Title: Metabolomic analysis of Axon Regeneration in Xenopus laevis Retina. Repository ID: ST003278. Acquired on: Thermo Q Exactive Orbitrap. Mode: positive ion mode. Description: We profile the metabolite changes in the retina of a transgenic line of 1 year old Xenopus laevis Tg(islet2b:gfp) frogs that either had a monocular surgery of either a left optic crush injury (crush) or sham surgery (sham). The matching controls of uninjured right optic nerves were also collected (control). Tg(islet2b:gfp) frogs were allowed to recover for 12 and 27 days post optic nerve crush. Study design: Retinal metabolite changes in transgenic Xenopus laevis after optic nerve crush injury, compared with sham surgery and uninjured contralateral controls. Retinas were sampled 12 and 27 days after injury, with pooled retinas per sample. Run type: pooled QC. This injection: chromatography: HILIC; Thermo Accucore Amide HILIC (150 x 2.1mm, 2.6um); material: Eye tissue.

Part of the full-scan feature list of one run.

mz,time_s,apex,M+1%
232.1535,279,8.6e4,-
147.1171,279,8.4e4,-
128.1067,279,6.5e4,-
83.0685,279,5.9e4,-
546.3534,279,5.3e4,-
708.4864,279,4.8e4,-
107.0704,279,4.1e4,-
322.2940,279,3.9e4,-
155.1538,279,3.7e4,-
144.1014,280,8.3e4,-
251.2037,280,6.0e4,-
208.1537,280,4.5e4,-
213.1519,280,4.2e4,-
104.0954,281,3.2e5,-
104.1353,281,2.5e5,-
104.1170,281,2.3e5,-
104.1174,282,2.7e5,-
164.1429,282,5.1e4,-
110.0713,282,3.6e4,-
123.0996,282,3.3e4,-
115.0501,283,6.6e4,-
128.1431,283,4.2e4,-
320.2880,283,3.9e4,-
96.0810,283,3.7e4,-
98.0714,284,3.4e4,-
117.1021,284,2.9e4,-
245.1795,285,4.8e4,-
239.1480,285,4.0e4,-
111.0553,285,4.0e4,-
176.1276,285,3.7e4,-
141.1130,285,3.4e4,-
114.1034,285,3.4e4,-
103.0868,286,3.7e4,-
209.1206,286,3.7e4,-
134.0961,286,3.1e4,-
333.3330,287,9.8e4,-
203.9948,287,9.2e4,-
261.1298,287,8.9e4,-
336.2730,287,6.6e4,-
258.1691,287,6.5e4,-
216.1951,287,6.4e4,-
407.1872,287,6.2e4,-
135.1205,287,4.3e4,-
789.3960,287,4.0e4,-
102.0664,287,3.2e4,-
140.1429,287,2.9e4,-
206.0821,287,2.9e4,-
100.0871,288,4.3e5,-
115.1229,288,1.5e5,-
77.0714,288,9.2e4,-
143.0811,288,8.5e4,-
107.0896,288,7.2e4,-
87.7092,288,4.2e4,-
131.0634,288,3.5e4,-
120.1018,289,3.5e5,-
181.9876,289,5.9e4,-
222.1481,289,4.0e4,-
154.0970,289,3.5e4,-
179.1480,292,4.0e5,-
205.1428,292,5.4e4,-
116.1069,292,3.6e5,-
104.1105,292,1.9e5,-
330.3181,292,3.2e4,-
163.1224,292,2.9e4,-
104.0784,294,3.4e5,-
104.1182,294,3.0e5,-
332.3298,294,2.8e5,-
217.1038,294,2.4e5,-
273.1661,294,2.4e5,11
215.1246,294,2.1e5,-
304.2987,294,2.0e5,-
104.0995,294,1.9e5,-
164.1276,294,1.7e5,-
298.3093,294,1.5e5,-
542.3221,294,1.3e5,-
148.1134,294,1.3e5,-
203.9948,294,1.2e5,-
153.0896,294,1.1e5,-
544.3371,294,1.1e5,-
121.9742,294,1.0e5,-
152.1177,294,1.0e5,-
173.0779,294,8.0e4,-
255.1554,294,7.8e4,-
176.1638,294,6.9e4,-
104.1203,294,6.7e4,-
205.9929,294,6.5e4,-
295.1276,294,4.9e4,-
275.1091,294,4.9e4,-
548.2724,294,4.3e4,-
123.9712,294,3.9e4,-
224.1748,294,3.7e4,-
74.0902,294,3.4e4,-
271.2732,294,3.4e4,-
128.1431,294,3.1e4,-
171.1122,294,3.0e4,-
174.0380,294,2.9e4,-
173.1279,295,1.0e5,-
134.0807,297,7.8e4,-
345.2052,297,5.9e4,-
170.1280,297,4.3e4,-
